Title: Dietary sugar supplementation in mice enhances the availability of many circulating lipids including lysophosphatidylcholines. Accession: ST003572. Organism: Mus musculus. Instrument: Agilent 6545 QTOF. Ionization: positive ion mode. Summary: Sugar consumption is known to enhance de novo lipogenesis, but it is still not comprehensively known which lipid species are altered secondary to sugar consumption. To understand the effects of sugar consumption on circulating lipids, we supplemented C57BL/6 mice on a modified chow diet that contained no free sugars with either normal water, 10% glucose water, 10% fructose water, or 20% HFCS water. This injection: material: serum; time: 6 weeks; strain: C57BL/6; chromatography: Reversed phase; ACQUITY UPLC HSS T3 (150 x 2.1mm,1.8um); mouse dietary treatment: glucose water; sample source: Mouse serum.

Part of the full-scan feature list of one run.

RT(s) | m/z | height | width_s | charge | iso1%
138 | 726.0 | 6.5e2 | 15 | - | -
139 | 499.8 | 4.8e2 | 5 | - | -
139 | 568.4 | 4.1e2 | 7 | - | -
139 | 446.3 | 4.0e2 | 4 | - | -
140 | 483.6 | 1.4e3 | 13 | - | -
140 | 225.2 | 7.4e2 | 5 | - | -
140 | 498.8 | 1.5e3 | 6 | - | -
140 | 725.5 | 1.2e3 | 13 | - | -
140 | 499.3 | 9.1e2 | 6 | - | -
140 | 996.6 | 5.0e2 | 6 | - | -
140 | 214.9 | 3.3e2 | 6 | - | -
140 | 1254.7 | 2.6e2 | 3 | - | -
141 | 272.3 | 1.4e3 | 3 | - | -
141 | 725.0 | 1.2e3 | 19 | - | -
141 | 484.0 | 1.2e3 | 14 | - | -
141 | 267.2 | 5.9e2 | 9 | - | -
142 | 302.2 | 1.3e3 | 6 | 1 | 25
142 | 285.2 | 5.1e2 | 6 | - | -
143 | 748.8 | 1.2e3 | 53 | - | -
143 | 254.3 | 4.7e2 | 7 | - | -
143 | 256.3 | 4.1e2 | 4 | - | -
145 | 256.3 | 3.5e2 | 5 | - | -
145 | 660.5 | 2.5e2 | 3 | - | -
145 | 268.1 | 6.6e2 | 8 | - | -
145 | 902.8 | 5.7e2 | 119 | - | -
146 | 242.9 | 4.1e2 | 19 | - | -
146 | 425.1 | 3.5e2 | 6 | - | -
146 | 572.4 | 3.9e2 | 12 | - | -
147 | 388.2 | 1.7e3 | 7 | 1 | 19
147 | 542.4 | 8.8e2 | 9 | - | -
147 | 335.2 | 3.2e2 | 10 | - | -
148 | 313.2 | 1.2e3 | 9 | - | -
148 | 1474.7 | 4.6e2 | 116 | - | -
148 | 395.1 | 4.2e2 | 6 | - | -
148 | 543.4 | 3.2e2 | 2 | - | -
149 | 431.2 | 8.9e2 | 7 | - | -
149 | 331.1 | 8.1e2 | 7 | - | -
149 | 1078.8 | 5.8e2 | 97 | - | -
149 | 390.9 | 3.3e2 | 14 | - | -
149 | 616.5 | 1.5e3 | 10 | 1 | 41
149 | 458.3 | 4.3e2 | 5 | - | -
149 | 470.3 | 4.3e2 | 7 | - | -
150 | 394.3 | 5.1e2 | 9 | - | -
150 | 357.3 | 5.0e2 | 6 | - | -
150 | 291.2 | 4.1e2 | 7 | - | -
150 | 760.5 | 4.0e2 | 34 | - | -
150 | 357.2 | 3.5e2 | 3 | - | -
150 | 788.5 | 3.0e2 | 4 | - | -
150 | 394.8 | 4.7e2 | 8 | - | -
150 | 786.5 | 4.2e2 | 10 | - | -
151 | 444.3 | 3.8e2 | 7 | - | -
151 | 386.2 | 6.9e2 | 7 | - | -
151 | 251.2 | 4.0e2 | 2 | - | -
152 | 369.2 | 1.3e3 | 8 | 1 | 32
152 | 251.1 | 5.7e2 | 12 | - | -
152 | 405.1 | 4.6e2 | 8 | - | -
152 | 748.8 | 1.2e3 | 10 | - | -
152 | 297.2 | 9.9e2 | 12 | - | -
152 | 393.8 | 9.6e2 | 9 | - | -
152 | 269.2 | 4.1e2 | 6 | - | -
153 | 323.1 | 4.9e2 | 6 | - | -
154 | 251.2 | 7.9e2 | 8 | - | -
155 | 256.3 | 4.7e2 | 3 | - | -
155 | 334.3 | 6.2e2 | 7 | - | -
155 | 335.2 | 4.1e2 | 8 | - | -
155 | 221.1 | 3.5e2 | 5 | - | -
155 | 668.5 | 2.8e2 | 3 | - | -
156 | 1276.7 | 5.6e2 | 117 | - | -
156 | 305.3 | 5.2e2 | 9 | - | -
156 | 484.4 | 3.3e2 | 3 | - | -
157 | 295.2 | 8.4e2 | 13 | - | -
157 | 473.4 | 6.0e2 | 9 | - | -
157 | 566.8 | 3.0e2 | 8 | - | -
158 | 487.4 | 8.4e2 | 9 | - | -
158 | 880.8 | 3.1e2 | 6 | - | -
159 | 304.3 | 1.7e3 | 9 | - | -
159 | 231.2 | 8.9e2 | 6 | - | -
159 | 282.3 | 5.4e2 | 28 | - | -
159 | 313.2 | 3.0e2 | 4 | - | -
160 | 616.8 | 4.8e2 | 89 | - | -
160 | 414.3 | 4.1e2 | 9 | - | -
160 | 237.2 | 4.0e2 | 3 | - | -
160 | 804.5 | 3.4e2 | 3 | - | -
160 | 630.4 | 3.0e2 | 6 | - | -
160 | 412.9 | 4.2e2 | 17 | - | -
161 | 1452.7 | 2.8e2 | 9 | - | -
161 | 382.3 | 3.9e2 | 8 | - | -
161 | 279.2 | 3.3e2 | 6 | - | -
161 | 231.3 | 3.0e2 | 5 | - | -
163 | 230.2 | 1.5e3 | 9 | - | -
163 | 447.2 | 3.1e2 | 4 | - | -
164 | 219.1 | 8.0e2 | 16 | - | -
164 | 716.4 | 2.5e2 | 3 | - | -
165 | 674.5 | 1.1e3 | 10 | 1 | 34
166 | 1298.7 | 6.7e2 | 114 | - | -
166 | 600.4 | 6.4e2 | 9 | - | -
166 | 281.2 | 4.8e2 | 8 | - | -
166 | 249.1 | 4.7e2 | 4 | - | -
166 | 804.5 | 3.5e2 | 6 | - | -
167 | 313.1 | 8.3e2 | 7 | - | -
167 | 413.2 | 3.8e2 | 5 | - | -
167 | 748.8 | 1.2e3 | 10 | - | -
168 | 299.2 | 4.7e2 | 5 | - | -
168 | 214.9 | 3.5e2 | 6 | - | -
169 | 396.9 | 1.6e3 | 112 | - | -
169 | 251.1 | 8.5e2 | 7 | - | -
169 | 457.3 | 7.7e2 | 8 | - | -
169 | 386.2 | 5.6e2 | 7 | - | -
169 | 1496.6 | 4.0e2 | 68 | - | -
169 | 1122.7 | 7.5e2 | 127 | - | -
169 | 410.2 | 5.4e2 | 6 | - | -
169 | 892.5 | 2.7e2 | 5 | - | -
169 | 924.8 | 1.0e3 | 88 | - | -
170 | 323.1 | 8.3e2 | 8 | - | -
170 | 483.6 | 3.6e2 | 3 | - | -
171 | 566.8 | 3.2e2 | 5 | - | -
171 | 653.4 | 4.4e2 | 11 | - | -
172 | 412.9 | 3.4e2 | 5 | - | -
173 | 713.5 | 3.2e2 | 6 | - | -
173 | 302.3 | 6.7e2 | 9 | - | -
173 | 286.3 | 4.6e2 | 6 | - | -
173 | 675.9 | 4.1e2 | 8 | - | -
174 | 653.9 | 4.2e2 | 8 | - | -
175 | 670.0 | 4.8e2 | 8 | - | -
175 | 1320.7 | 4.8e2 | 117 | - | -
175 | 242.9 | 4.4e2 | 23 | - | -
175 | 675.4 | 4.3e2 | 6 | - | -
175 | 692.0 | 3.7e2 | 4 | - | -
176 | 278.2 | 8.5e2 | 4 | - | -
176 | 669.5 | 6.0e2 | 9 | - | -
176 | 449.2 | 5.1e2 | 9 | - | -
176 | 691.5 | 4.8e2 | 7 | - | -
177 | 522.2 | 4.0e2 | 8 | - | -
177 | 592.3 | 5.6e2 | 7 | - | -
177 | 631.9 | 5.1e2 | 12 | - | -
177 | 606.3 | 2.8e2 | 6 | - | -
178 | 631.4 | 7.4e2 | 11 | - | -
178 | 1452.7 | 3.4e2 | 14 | - | -
178 | 647.4 | 7.1e2 | 9 | - | -
179 | 648.0 | 5.4e2 | 6 | - | -
181 | 609.9 | 5.8e2 | 12 | - | -
181 | 468.3 | 5.4e2 | 6 | - | -
181 | 748.8 | 1.3e3 | 14 | - | -
181 | 487.4 | 1.2e3 | 8 | - | -
181 | 566.3 | 1.1e3 | 7 | 1 | 39
181 | 587.4 | 1.0e3 | 12 | 1 | 30
181 | 625.4 | 9.1e2 | 5 | 1 | 39
181 | 277.2 | 5.8e2 | 25 | - | -
181 | 1068.6 | 4.1e2 | 10 | - | -
182 | 565.4 | 1.1e3 | 12 | - | -
182 | 515.4 | 9.7e2 | 6 | 1 | 43
182 | 609.4 | 8.9e2 | 10 | - | -
182 | 603.9 | 7.6e2 | 8 | - | -
182 | 625.9 | 6.3e2 | 11 | - | -
182 | 732.5 | 5.0e2 | 12 | - | -
182 | 604.4 | 4.0e2 | 2 | - | -
182 | 1650.6 | 2.5e2 | 5 | - | -
183 | 582.4 | 3.9e2 | 7 | - | -
183 | 390.9 | 3.7e2 | 18 | - | -
183 | 566.8 | 3.3e2 | 11 | - | -
183 | 214.9 | 3.0e2 | 5 | - | -
183 | 515.4 | 9.7e2 | 9 | 1 | 43
183 | 1100.8 | 8.0e2 | 125 | - | -
183 | 587.9 | 6.0e2 | 13 | 1 | 49
183 | 658.5 | 4.3e2 | 9 | - | -
183 | 804.5 | 3.2e2 | 13 | - | -
183 | 616.5 | 3.1e2 | 3 | - | -
184 | 501.4 | 1.6e3 | 4 | 1 | 34
184 | 603.4 | 1.1e3 | 7 | - | -
184 | 488.4 | 4.3e2 | 8 | - | -
184 | 581.9 | 6.8e2 | 10 | - | -
184 | 565.9 | 6.8e2 | 11 | - | -
184 | 412.9 | 3.5e2 | 10 | - | -
184 | 848.5 | 3.5e2 | 2 | - | -
185 | 486.3 | 7.7e2 | 8 | - | -
185 | 258.3 | 3.3e2 | 6 | - | -
185 | 264.2 | 8.9e2 | 5 | - | -
185 | 487.4 | 8.4e2 | 6 | - | -
185 | 336.2 | 4.8e2 | 5 | - | -
186 | 581.4 | 1.2e3 | 8 | - | -
186 | 219.2 | 5.5e2 | 4 | - | -
186 | 1069.6 | 2.7e2 | 3 | - | -
186 | 245.2 | 8.5e2 | 6 | - | -
187 | 334.2 | 1.3e3 | 6 | - | -
187 | 528.9 | 7.9e2 | 170 | - | -
187 | 1024.6 | 5.4e2 | 14 | - | -
187 | 559.4 | 1.5e3 | 9 | 1 | 27
187 | 559.9 | 1.1e3 | 6 | - | -
187 | 1254.7 | 3.0e2 | 2 | - | -
187 | 440.4 | 2.6e2 | 4 | - | -
188 | 640.9 | 7.8e2 | 8 | - | -
188 | 521.8 | 7.3e2 | 8 | - | -
188 | 543.8 | 6.6e2 | 11 | - | -
188 | 521.3 | 9.7e2 | 11 | - | -
188 | 399.2 | 8.3e2 | 8 | - | -
188 | 500.3 | 7.2e2 | 8 | - | -
189 | 538.4 | 4.0e2 | 6 | - | -
189 | 1166.7 | 3.0e2 | 5 | - | -
189 | 1025.6 | 2.9e2 | 7 | - | -
189 | 716.4 | 2.6e2 | 6 | - | -
